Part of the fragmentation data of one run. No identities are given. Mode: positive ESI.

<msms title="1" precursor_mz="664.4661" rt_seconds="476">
<Mz>664.4631 661.4412 661.4025 599.3831 486.4134 486.3638 411.3673 369.2999 366.1336 365.1347 355.2807 325.2265 325.1950 311.2626 265.1588 247.1393 227.1254 206.1024 184.0730 149.1102 133.0838 125.0021</Mz>
<h>100 3 3 3 6 3 5 4 4 56 7 4 17 4 3 3 3 4 14 3 3 3</h>
</msms>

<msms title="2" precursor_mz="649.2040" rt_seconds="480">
<Mz>649.2039 647.4685 647.4166 646.4695 629.3917 527.1738 457.1347 365.1404 363.1266 356.2895 355.2773 338.1030 337.1038 311.2584 311.1584 227.1251 184.0766 163.0750 149.0593 147.0804 105.0818 105.0334</Mz>
<h>100 18 10 2 3 3 3 8 3 3 2 10 94 3 2 3 2 6 26 2 2 3</h>
</msms>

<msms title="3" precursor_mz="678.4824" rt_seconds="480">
<Mz>678.4805 676.4721 634.3938 513.3226 500.4195 498.3698 391.2175 366.1399 365.1326 356.2747 355.2799 347.1865 346.6909 338.1088 337.1055 321.2438 245.1031 188.0903 181.0893 173.1366 170.0761 163.1465</Mz>
<h>100 6 3 3 3 4 3 26 86 4 10 3 3 10 55 3 3 3 3 3 5 4</h>
</msms>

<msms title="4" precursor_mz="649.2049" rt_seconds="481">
<Mz>649.2056 647.4627 647.4257 646.3772 605.4032 527.1659 462.2015 365.1338 363.2842 361.2369 355.2757 353.2205 343.1495 338.1066 337.1039 311.2547 295.2071 272.2103 184.0720 175.1054 163.0747 149.0594</Mz>
<h>32 19 14 3 2 4 2 26 2 2 4 2 2 15 100 6 2 2 3 2 13 12</h>
</msms>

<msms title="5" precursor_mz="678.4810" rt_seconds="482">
<Mz>678.4817 676.4576 675.4561 631.3739 559.3651 532.3358 439.3176 369.2966 367.1404 366.1357 365.1331 361.2717 355.2772 338.1129 337.1017 249.1833 241.1441 221.1416 219.2150 189.1639 185.0756 174.0700</Mz>
<h>100 2 3 2 2 2 2 3 2 17 81 2 7 8 31 2 3 2 2 2 2 3</h>
</msms>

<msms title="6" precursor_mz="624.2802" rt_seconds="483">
<Mz>621.4478 621.3914 430.3708 429.3701 427.3577 411.3523 393.3548 355.2874 338.1053 337.1019 325.1901 312.2495 311.2515 177.1125 164.0768 163.0748 159.1168 149.0583 105.0333 97.0990 95.0858 89.0617</Mz>
<h>6 3 4 13 4 7 5 3 16 100 3 5 19 4 10 56 3 7 8 4 5 4</h>
</msms>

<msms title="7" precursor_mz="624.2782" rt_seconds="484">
<Mz>622.4344 621.4312 445.3631 427.3459 415.2481 411.3514 393.3545 355.2842 338.1044 337.1030 325.1967 312.2553 311.2535 289.2142 261.1098 215.1308 211.1375 164.0771 163.0750 149.0614 133.0849 105.0336</Mz>
<h>6 5 4 4 3 6 4 5 16 61 4 3 11 4 5 4 4 10 100 7 5 30</h>
</msms>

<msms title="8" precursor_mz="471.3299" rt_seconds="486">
<Mz>471.3249 469.3402 413.3296 411.3491 329.2077 325.2792 298.2300 275.1135 251.1495 233.1506 207.0954 187.0164 179.1369 177.0954 173.1258 159.1116 157.0841 133.1046 123.1140 121.1026 109.1015 97.0640</Mz>
<h>100 8 6 5 6 5 5 12 6 5 5 5 6 8 5 5 5 5 10 7 5 5</h>
</msms>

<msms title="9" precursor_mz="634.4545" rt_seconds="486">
<Mz>634.4551 632.4122 632.2349 631.4119 631.2307 561.3351 487.8330 454.3972 411.1408 367.2484 365.1366 357.1709 355.2857 347.2640 337.1036 317.1743 315.1372 311.2533 256.2116 201.1658 201.1427 185.1205</Mz>
<h>100 23 9 44 15 5 5 5 6 5 8 5 8 6 31 8 5 6 7 8 5 4</h>
</msms>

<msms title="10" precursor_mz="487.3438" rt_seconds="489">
<Mz>485.3425 471.3377 470.3335 469.3296 441.3322 427.3210 424.3232 423.3222 409.3090 405.3166 382.3163 381.3121 345.2068 340.2754 331.1880 299.2030 285.1845 217.1605 189.1266 159.1149 137.1326 121.0962</Mz>
<h>9 6 32 100 5 10 10 42 4 4 5 9 4 4 4 7 10 4 4 5 6 4</h>
</msms>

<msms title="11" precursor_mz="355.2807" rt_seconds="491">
<Mz>321.2223 285.1656 277.1272 275.1370 239.1736 226.0898 187.1485 181.1095 161.0583 152.0827 151.0756 145.1070 140.9817 130.0746 116.9856 109.0295 107.0866 105.0951 105.0672 105.0316 98.9770 97.0258</Mz>
<h>71 66 75 63 55 77 53 48 58 60 100 73 49 57 66 49 65 53 51 60 66 58</h>
</msms>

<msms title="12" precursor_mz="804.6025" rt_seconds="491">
<Mz>804.6049 787.5622 493.3559 491.3118 489.3014 465.3220 463.3102 451.2604 365.1371 353.2098 338.1191 337.1034 329.3078 285.2797 221.1374 197.2253 184.0715 177.1111 175.0704 133.0850 117.0904 89.0601</Mz>
<h>70 16 14 19 18 18 17 29 24 17 14 51 24 25 21 32 30 36 14 100 18 32</h>
</msms>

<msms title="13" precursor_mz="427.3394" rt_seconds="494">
<Mz>427.3390 393.3518 237.1672 225.0760 197.1384 197.0794 195.0679 185.1322 183.1178 179.0697 173.0960 159.1150 157.0984 151.0765 147.1178 145.1009 143.0873 135.1145 119.0836 111.0433 95.0870 84.0436</Mz>
<h>100 5 5 10 5 9 5 8 6 10 7 6 6 10 6 11 9 5 7 5 8 5</h>
</msms>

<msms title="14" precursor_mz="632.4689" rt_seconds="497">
<Mz>630.4410 630.4019 629.4420 629.4048 613.4462 613.3922 411.3636 338.1298 337.1104 333.2809 315.1843 289.2539 235.1716 207.1385 203.0524 199.0183 177.1107 173.1228 149.1307 133.0855 121.0655 95.0877</Mz>
<h>77 38 75 100 34 49 46 40 69 68 36 56 36 45 44 41 49 39 45 97 45 39</h>
</msms>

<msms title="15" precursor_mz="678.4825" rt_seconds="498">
<Mz>678.4842 676.4650 676.4178 659.3983 658.4084 657.4127 614.4328 613.4061 527.3466 465.3317 367.1350 366.1393 365.1350 338.1113 337.1025 334.2806 333.2734 239.1476 193.1181 184.0699 146.0453 133.0853</Mz>
<h>55 5 3 3 3 4 3 6 3 3 3 21 100 8 55 4 4 2 3 6 2 7</h>
</msms>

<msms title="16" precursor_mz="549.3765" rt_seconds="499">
<Mz>549.3731 547.4058 547.3646 546.4026 494.3172 492.3046 382.3204 337.1049 325.2469 303.1761 275.1269 267.1310 259.1128 241.1517 237.0528 227.0630 215.1182 155.1957 137.1298 116.9864 111.0799 84.0815</Mz>
<h>100 14 14 18 5 4 4 18 4 4 4 4 4 6 5 4 4 4 6 5 6 7</h>
</msms>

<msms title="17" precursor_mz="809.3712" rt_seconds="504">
<Mz>807.5728 806.5286 806.4636 761.4748 497.2542 496.2590 495.3340 495.2560 487.3219 465.3293 449.2854 439.1960 365.1358 349.2682 338.1109 337.1048 238.1646 205.1876 184.0702 146.9825 135.0453 109.0620</Mz>
<h>3 3 3 2 3 14 3 100 2 5 3 3 5 3 3 21 3 2 9 3 2 2</h>
</msms>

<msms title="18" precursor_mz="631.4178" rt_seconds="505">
<Mz>631.4163 629.4615 629.4005 628.4047 617.5106 613.4042 495.2681 467.3600 411.3611 365.1329 337.1025 293.1370 283.1489 221.1284 209.1152 203.0508 177.1315 177.1119 167.1465 150.0667 133.0883 129.0140</Mz>
<h>100 6 14 13 3 4 3 4 3 6 4 3 3 3 3 3 6 8 3 3 6 4</h>
</msms>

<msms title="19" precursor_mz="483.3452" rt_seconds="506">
<Mz>483.3396 481.3413 397.3111 379.2646 356.2390 338.1053 332.2560 269.2088 237.1923 233.1886 231.1086 191.1040 175.1161 173.0772 161.0952 145.0143 133.1007 125.0572 123.1020 120.0809 98.1024 95.0851</Mz>
<h>100 12 11 9 9 9 12 9 9 10 10 14 10 9 25 10 9 9 10 11 9 15</h>
</msms>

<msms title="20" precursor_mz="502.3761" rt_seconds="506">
<Mz>502.3782 485.3281 467.3118 407.2850 347.1787 336.2527 329.1721 283.1694 243.1181 227.1334 199.0980 189.1257 176.1210 165.0939 123.1138 121.1030 121.0651</Mz>
<h>100 2 3 2 2 2 2 3 2 2 2 2 2 2 2 3 3</h>
</msms>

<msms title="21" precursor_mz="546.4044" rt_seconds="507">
<Mz>546.4071 527.3472 485.3472 471.3289 384.6999 371.1784 337.1047 337.0694 319.1797 283.2767 261.1128 261.0692 249.0388 233.0725 187.1469 179.1085 171.1751 155.0639 145.1260 139.1059 127.0747 97.0659</Mz>
<h>100 6 5 5 6 5 64 5 7 6 7 7 5 13 6 5 6 5 7 6 7 7</h>
</msms>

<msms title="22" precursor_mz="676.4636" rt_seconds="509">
<Mz>674.4738 674.4304 673.4694 673.4326 516.4205 515.4117 514.4084 513.4289 512.4296 497.3996 496.4024 457.1261 366.1377 365.1350 338.1041 337.1034 184.0725 176.0923 163.0736 158.0801 140.0671 138.0891</Mz>
<h>8 7 7 8 5 24 80 12 21 6 14 6 16 100 6 70 11 11 13 18 6 8</h>
</msms>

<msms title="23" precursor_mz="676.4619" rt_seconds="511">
<Mz>674.4807 674.4308 673.4586 615.4156 555.2018 515.4095 514.4073 513.4248 512.4256 497.4205 496.3988 494.4171 366.1356 365.1343 338.1133 337.2014 337.1032 325.1717 184.0727 176.0900 158.0831 140.0708</Mz>
<h>4 3 5 5 3 11 39 6 13 4 5 5 9 100 4 4 51 3 4 11 9 4</h>
</msms>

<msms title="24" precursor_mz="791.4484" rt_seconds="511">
<Mz>789.5645 789.5129 788.5358 787.5136 787.4494 605.5515 596.5264 479.2669 478.3375 477.3307 467.3164 456.3567 450.3085 449.3014 423.2854 369.2913 366.1345 365.1360 338.1076 337.1050 321.2437 184.0734</Mz>
<h>22 24 11 12 15 20 10 26 23 51 16 9 16 74 11 27 11 40 19 95 13 100</h>
</msms>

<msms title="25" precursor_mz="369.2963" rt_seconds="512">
<Mz>369.2982 367.2856 367.1392 307.2946 265.1236 251.1004 244.1186 239.0900 235.0913 224.1972 223.8864 185.1312 167.1135 161.1275 142.1605 123.0794 116.9833 111.1160 111.0779 95.0855 91.0500</Mz>
<h>100 3 5 4 3 4 3 5 3 4 6 3 5 3 6 4 4 5 6 11 3</h>
</msms>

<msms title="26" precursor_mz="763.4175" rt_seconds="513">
<Mz>761.5952 761.4897 759.5265 759.4720 566.4537 501.3930 468.3133 467.3138 450.2993 449.3017 428.3223 337.1027 314.2166 281.2920 243.1792 185.0744 184.0731 177.1190 163.1126 136.1220 127.0751 124.9979</Mz>
<h>5 7 5 3 3 3 8 12 12 60 3 41 3 3 3 6 100 3 4 3 3 5</h>
</msms>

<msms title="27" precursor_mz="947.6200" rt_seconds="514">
<Mz>604.3228 603.3165 602.3150 601.3106 580.3226 546.2601 545.2505 528.2354 527.2434 499.2434 370.3032 369.2943</Mz>
<h>2 11 34 100 1 1 1 2 2 1 1 6</h>
</msms>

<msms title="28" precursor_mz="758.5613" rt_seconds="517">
<Mz>758.5635 756.4844 697.4711 662.5138 641.4412 481.2733 475.3386 445.2252 340.7258 338.1085 337.1044 317.1745 285.2743 284.2653 283.2607 283.2173 262.2513 199.1472 185.0759 184.0715 178.1234 133.0845</Mz>
<h>10 3 2 2 2 2 2 4 3 3 5 2 3 12 100 2 3 2 10 87 3 10</h>
</msms>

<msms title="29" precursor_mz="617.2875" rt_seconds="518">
<Mz>615.4396 614.4144 597.4420 562.2402 561.2469 505.1788 487.1750 431.1038 424.7171 411.3610 375.0415 365.1339 345.1779 337.1104 323.1429 269.1308 195.0965 193.1224 155.1053 149.0570 131.0824 127.1468</Mz>
<h>98 100 13 16 17 15 21 20 9 13 10 21 10 18 13 16 9 9 10 9 14 9</h>
</msms>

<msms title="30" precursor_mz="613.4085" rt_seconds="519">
<Mz>613.4095 611.3969 610.4940 577.4773 432.3740 425.3469 414.3815 413.3746 397.3727 395.3651 317.1749 307.2396 279.2267 245.1888 233.0887 203.0508 180.9925 175.1444 161.1285 133.0882 129.0916 99.0079</Mz>
<h>100 6 2 2 3 2 3 6 2 3 5 2 2 2 2 3 5 3 5 3 2 3</h>
</msms>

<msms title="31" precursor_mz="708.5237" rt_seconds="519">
<Mz>706.5043 705.4224 566.5461 547.4622 546.4745 529.4688 528.4601 511.4568 510.4460 463.3165 384.3764 366.1380 365.1331 337.1060 184.0711 162.1129 144.1026 137.0968 126.0931 125.0993 125.0057 121.1028</Mz>
<h>5 4 4 8 13 11 41 9 25 5 5 12 100 8 17 5 14 5 11 4 4 5</h>
</msms>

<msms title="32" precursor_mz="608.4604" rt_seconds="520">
<Mz>606.4067 605.4427 430.3750 429.3692 412.3617 411.3636 396.3681 393.3535 303.1782 285.2205 259.1507 233.2217 216.1324 215.1272 197.1190 189.1270 184.0690 180.9887 171.1170 155.0708 135.0798 111.1156</Mz>
<h>13 15 18 57 14 60 12 27 11 14 19 11 20 100 12 12 11 13 13 11 11 12</h>
</msms>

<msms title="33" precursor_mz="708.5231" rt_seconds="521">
<Mz>705.5409 705.4437 546.4715 530.4730 529.4776 528.4488 510.4550 423.3115 422.2704 369.3012 366.1370 365.1353 365.0870 337.0995 283.1727 229.1405 215.1194 201.1092 187.1315 187.1102 185.1190 184.0720</Mz>
<h>8 13 9 6 7 14 10 6 6 7 26 100 6 18 6 11 9 8 8 6 6 36</h>
</msms>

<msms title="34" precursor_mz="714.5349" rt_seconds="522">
<Mz>711.4644 538.4544 459.2836 394.2221 365.1335 348.2592 345.1338 337.1031 284.2648 283.2617 279.1568 260.2402 221.1265 215.1248 213.1389 184.0696 173.1295 159.1238 157.0876 149.0629 133.0845 107.0859</Mz>
<h>7 3 4 3 5 3 4 4 20 100 3 3 4 6 4 3 4 3 4 3 9 3</h>
</msms>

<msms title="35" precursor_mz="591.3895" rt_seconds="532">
<Mz>591.3913 589.3990 589.3148 535.2442 451.2601 414.3687 412.3654 411.3596 393.3538 337.0984 333.2454 275.2639 271.2051 269.1300 259.2013 224.0970 199.1441 173.1331 153.0136 139.0006 133.0554 95.0471</Mz>
<h>7 12 4 6 3 3 31 100 4 4 4 4 4 4 3 4 3 3 3 3 3 4</h>
</msms>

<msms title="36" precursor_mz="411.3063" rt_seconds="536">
<Mz>411.3053 409.2964 376.3196 340.1802 331.2198 242.1629 225.1618 215.1294 213.1621 203.1832 191.1807 181.0935 173.1375 149.1239 147.1172 144.1029 121.1002 119.0881 111.0826 109.0624 95.0849 79.0524</Mz>
<h>100 10 7 7 9 8 7 8 8 7 7 6 7 7 11 7 8 6 7 7 11 7</h>
</msms>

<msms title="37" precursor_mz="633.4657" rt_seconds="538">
<Mz>633.4670 631.4520 631.3689 630.4445 630.3998 493.2808 427.3585 426.3416 425.3398 377.1936 340.1980 337.2321 336.2188 335.2141 333.1689 321.2419 319.2239 217.1123 187.1493 175.1120 141.0869 124.0865</Mz>
<h>100 99 11 13 8 7 8 6 7 6 6 12 7 34 7 14 48 6 9 9 6 7</h>
</msms>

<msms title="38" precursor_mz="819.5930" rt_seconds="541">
<Mz>819.5886 817.6119 817.5422 817.4469 815.5517 731.3250 533.3630 475.3775 439.3003 425.3176 424.3092 423.3062 422.2933 421.2895 420.3428 418.2975 377.3093 337.1052 321.2404 294.2378 227.1300 184.0710</Mz>
<h>6 2 5 2 2 2 1 1 1 2 4 16 23 100 1 1 6 2 2 1 1 4</h>
</msms>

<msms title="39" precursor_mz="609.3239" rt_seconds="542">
<Mz>609.3268 607.4278 606.4082 554.2739 553.2572 549.3382 497.1979 413.3751 412.3720 407.2121 395.3658 343.2575 337.2418 328.2321 327.3007 327.2256 309.2754 279.2310 227.0111 211.0922 199.1482 151.0994</Mz>
<h>98 29 8 9 18 6 16 17 7 6 40 8 7 23 8 100 32 8 6 6 8 7</h>
</msms>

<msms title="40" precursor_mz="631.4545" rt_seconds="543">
<Mz>631.4530 629.4404 353.2312 337.2357 336.2137 335.2958 335.2208 331.1588 328.2337 327.2258 321.2386 319.2240 317.2094 317.1660 299.2587 281.0309 279.2261 267.0117 221.1364 181.0898 125.1334 99.0477</Mz>
<h>100 42 11 17 11 11 13 12 12 32 24 40 20 11 12 14 20 13 13 12 13 11</h>
</msms>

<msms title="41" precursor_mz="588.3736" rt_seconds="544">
<Mz>585.4344 426.3610 377.2698 367.1414 312.0767 311.0759 305.2408 256.0156 255.0132 239.0085 238.0063 237.0779 237.0022 227.0185 210.0096 209.0071 203.1761 191.9994 190.9958 165.0168 163.0046 113.0539</Mz>
<h>2 1 2 2 2 9 2 6 53 2 12 1 100 4 4 61 1 3 13 8 2 2</h>
</msms>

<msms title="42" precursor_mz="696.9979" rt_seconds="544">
<Mz>695.4700 695.3933 694.5354 694.4005 693.4347 679.4562 479.1903 447.2827 367.2625 367.0659 365.1331 337.1033 313.1924 309.2245 291.2174 233.1737 221.1335 175.1333 157.1237 133.0833 117.0891 115.0755</Mz>
<h>74 38 38 30 31 46 39 48 30 46 35 36 55 28 49 88 34 100 58 34 50 42</h>
</msms>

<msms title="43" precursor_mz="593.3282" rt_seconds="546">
<Mz>593.3321 591.4046 591.3129 590.4034 538.2607 537.2635 449.3481 411.3596 365.3422 365.1311 337.1023 311.2598 310.3124 237.2342 222.2361 205.1954 199.1288 183.1021 135.1147 123.1168 115.0658 105.0354</Mz>
<h>100 36 24 18 12 11 10 15 9 9 8 9 10 9 12 10 15 9 10 10 8 8</h>
</msms>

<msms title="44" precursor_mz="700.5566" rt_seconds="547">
<Mz>698.4645 697.4705 679.4647 505.3332 425.1412 389.2437 369.0803 367.0661 351.0724 349.0479 337.1064 321.0588 313.3085 205.1069 189.1607 184.0725 177.1131 175.1380 133.0853 117.0908 99.0797 89.0610</Mz>
<h>8 9 9 8 11 19 17 33 27 13 23 28 8 8 14 100 15 13 23 12 9 9</h>
</msms>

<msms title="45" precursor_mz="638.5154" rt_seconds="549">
<Mz>636.4567 636.4142 635.4693 635.4409 618.4409 597.4108 571.3923 563.2757 393.1975 379.1690 366.3411 365.3383 339.2502 337.1011 325.1964 319.2172 283.1742 265.1888 211.0959 199.1357 183.1425 183.1053</Mz>
<h>43 26 55 56 22 23 36 31 21 23 39 100 28 88 75 22 37 22 20 63 23 27</h>
</msms>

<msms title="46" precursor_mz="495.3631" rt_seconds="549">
<Mz>495.3623 493.3466 478.3825 477.3253 459.3446 338.3330 283.2193 277.2145 276.2653 235.1560 231.1472 223.1224 195.0923 187.1090 180.1452 153.0901 149.1331 129.0386 125.0969 109.1023 103.0400 95.0860</Mz>
<h>100 16 11 14 9 8 9 13 9 9 8 8 8 8 9 12 10 7 7 7 10 12</h>
</msms>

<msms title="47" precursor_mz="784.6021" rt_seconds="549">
<Mz>784.6076 782.5764 782.5268 781.5214 599.4941 449.3239 421.3452 415.3201 379.3597 365.1310 337.0955 285.1997 241.1876 185.0738 184.1140 184.0730 177.1151 146.9786 141.1331 133.0865 125.0252 83.0866</Mz>
<h>12 9 5 6 5 4 6 5 9 7 10 4 4 13 6 100 8 6 4 14 4 4</h>
</msms>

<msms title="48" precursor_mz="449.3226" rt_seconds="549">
<Mz>449.3226 413.3354 350.2908 312.2461 284.2751 283.2385 273.2550 241.1960 221.1598 210.1399 203.1942 199.1477 172.1295 163.1465 160.1173 155.1100 151.0373 146.1043 135.1155 121.0989 113.0608 95.0868</Mz>
<h>100 6 5 5 6 5 7 5 5 6 5 7 6 4 4 5 5 5 13 5 6 12</h>
</msms>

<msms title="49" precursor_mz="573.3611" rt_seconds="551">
<Mz>571.3997 396.3636 365.1325 337.1014 310.3097 258.0329 257.0273 243.0075 239.0163 229.0344 211.0251 193.0160 183.0278 173.0815 171.0266 167.0312 165.0152 145.1800 139.0324 133.0993 129.0772 89.8604</Mz>
<h>13 5 9 16 5 14 100 14 29 5 27 7 31 5 15 14 8 6 6 5 6 5</h>
</msms>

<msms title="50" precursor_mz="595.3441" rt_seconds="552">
<Mz>595.3430 593.4971 593.4407 593.3300 592.4706 540.2824 539.2775 537.2679 483.2186 481.1987 465.2269 413.3654 412.3680 365.3410 262.9875 259.0298 258.0326 241.0196 239.0200 133.0834 109.1006 95.0537</Mz>
<h>100 3 6 15 3 9 14 8 4 3 4 3 3 4 3 3 6 3 3 4 2 2</h>
</msms>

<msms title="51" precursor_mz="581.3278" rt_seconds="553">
<Mz>581.3286 579.4307 579.3742 578.7255 525.2553 481.2663 479.2496 407.2049 325.3304 305.1411 264.2634 246.1045 207.1248 205.1989 171.0367 163.1113 153.0930 136.1207 133.0902 131.0700 123.0784 109.0999</Mz>
<h>100 17 10 7 13 7 11 11 9 6 7 7 8 7 7 7 7 8 12 6 6 6</h>
</msms>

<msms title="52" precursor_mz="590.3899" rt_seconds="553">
<Mz>587.4034 537.2651 335.1790 317.1724 313.0935 279.2355 258.0356 257.0283 256.0134 255.0137 239.0158 238.0079 237.0018 229.0314 227.0168 211.0233 210.0106 209.0052 190.9943 183.0273 167.0360 113.0939</Mz>
<h>6 9 4 4 6 5 12 100 8 31 12 5 23 4 14 9 5 26 9 4 4 4</h>
</msms>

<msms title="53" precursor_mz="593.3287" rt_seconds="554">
<Mz>593.3257 591.4333 591.4025 591.3256 539.2770 538.2599 537.2644 519.2534 493.2714 481.2128 465.2038 463.1971 407.1295 391.2098 365.3371 310.3065 258.0338 257.0297 239.0161 211.0191 199.1314 183.1358</Mz>
<h>100 6 6 8 7 7 29 4 6 5 4 8 4 5 5 4 5 26 6 4 5 4</h>
</msms>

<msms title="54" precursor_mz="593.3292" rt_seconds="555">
<Mz>593.3273 591.5042 591.4202 591.3193 552.4047 539.2711 537.2670 465.2054 392.2100 365.3432 335.1779 275.0368 258.0312 257.0259 239.0865 203.1763 199.1348 182.1232 179.0675 161.1358 155.1020 149.0967</Mz>
<h>100 17 55 20 7 7 20 8 10 8 21 10 17 66 8 7 36 8 9 8 7 12</h>
</msms>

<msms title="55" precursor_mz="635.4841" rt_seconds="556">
<Mz>635.4790 633.4579 632.4196 449.5135 421.3420 393.1883 365.3343 353.2382 339.2421 337.2380 335.2144 325.2057 319.2160 283.1716 259.2123 241.0981 200.1385 199.1418 195.0993 133.0860 126.1303 111.1073</Mz>
<h>100 69 8 7 8 6 11 7 9 12 6 7 11 6 6 6 6 9 11 10 7 6</h>
</msms>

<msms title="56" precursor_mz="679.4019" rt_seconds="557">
<Mz>679.4037 677.4639 677.4257 676.4839 675.4741 624.3380 623.3369 567.2750 535.3535 498.4512 366.1373 365.3449 365.1335 338.1028 337.1037 309.2720 266.1687 249.1849 199.1381 184.0688 183.1376 178.1286</Mz>
<h>100 7 5 3 2 3 3 2 2 3 8 3 33 4 12 2 2 2 2 2 2 2</h>
</msms>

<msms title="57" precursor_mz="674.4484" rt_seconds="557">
<Mz>672.4619 671.4705 509.2636 453.2113 435.1982 407.2041 380.1357 379.1781 379.1339 365.1312 351.1417 337.1055 333.1321 324.0802 323.0740 307.1486 306.0703 305.0662 295.0853 279.1247 277.1414 277.0764</Mz>
<h>29 57 14 14 29 28 32 13 73 13 49 13 16 14 59 13 13 100 23 21 14 41</h>
</msms>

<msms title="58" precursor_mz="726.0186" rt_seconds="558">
<Mz>726.0170 723.5074 723.4655 691.5350 622.4040 621.4164 563.3704 505.3329 447.2908 389.2520 349.2595 331.2089 291.2170 244.1611 233.1728 215.1400 186.1228 175.1306 157.1200 118.0950 117.0919 115.0748</Mz>
<h>22 47 31 27 23 30 26 37 35 33 24 26 45 20 71 29 28 100 20 18 52 26</h>
</msms>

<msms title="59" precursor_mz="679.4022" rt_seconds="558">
<Mz>679.4008 677.4562 677.4019 676.9465 624.3398 623.3409 618.5125 596.3835 551.3640 367.1404 366.1379 365.3363 365.1340 339.1107 338.1064 337.1012 229.0311 227.1590 209.1359 199.1327 189.1116 165.1605</Mz>
<h>100 8 5 2 2 13 2 2 2 2 7 5 37 2 8 16 4 3 2 3 2 2</h>
</msms>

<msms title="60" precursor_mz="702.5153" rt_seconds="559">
<Mz>702.5174 700.5272 700.4777 699.5229 563.5248 563.3812 542.4415 541.4725 540.4600 425.1480 377.3207 339.2913 337.1067 272.2617 261.1122 233.1736 215.1390 185.0728 184.0724 177.1081 117.0896 99.0783</Mz>
<h>100 15 16 14 18 17 76 24 99 20 26 17 43 17 15 20 19 22 99 15 23 17</h>
</msms>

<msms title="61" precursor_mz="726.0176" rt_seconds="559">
<Mz>726.0248 724.4879 723.5044 691.5317 679.4612 621.4132 563.3846 505.3343 448.2938 447.2897 411.3228 389.2478 349.2589 291.2157 233.1734 215.1425 186.1237 177.1135 176.1284 175.1345 157.1263 117.0907</Mz>
<h>17 21 42 29 26 24 19 22 17 48 20 28 22 53 100 30 27 20 19 76 21 61</h>
</msms>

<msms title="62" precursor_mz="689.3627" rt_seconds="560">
<Mz>689.3634 687.5012 686.4175 634.2964 633.3035 591.3804 498.2834 497.2700 480.2600 479.2591 423.1974 367.1344 361.2358 349.1818 345.1567 337.1052 289.0876 225.0801 216.0228 215.0170 197.0074 178.1207</Mz>
<h>100 45 10 6 9 6 9 48 13 59 12 6 7 15 7 19 14 6 6 17 14 9</h>
</msms>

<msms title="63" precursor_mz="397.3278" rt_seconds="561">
<Mz>397.3275 395.2865 382.3166 381.3129 379.3020 361.2529 357.2585 337.1047 311.2480 187.7985 185.1305 175.1531 173.1335 157.0976 149.1322 133.1014 131.0805 123.1200 105.0715 93.0685</Mz>
<h>100 5 6 5 7 7 6 5 5 5 6 6 7 8 9 10 6 15 5 8</h>
</msms>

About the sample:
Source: Homo sapiens
Instrument: maXis
Study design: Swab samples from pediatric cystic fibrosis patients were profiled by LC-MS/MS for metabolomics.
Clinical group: pediatric cystic fibrosis
Method: maXis LC-MS/MS
Project: Pediatric CF samples
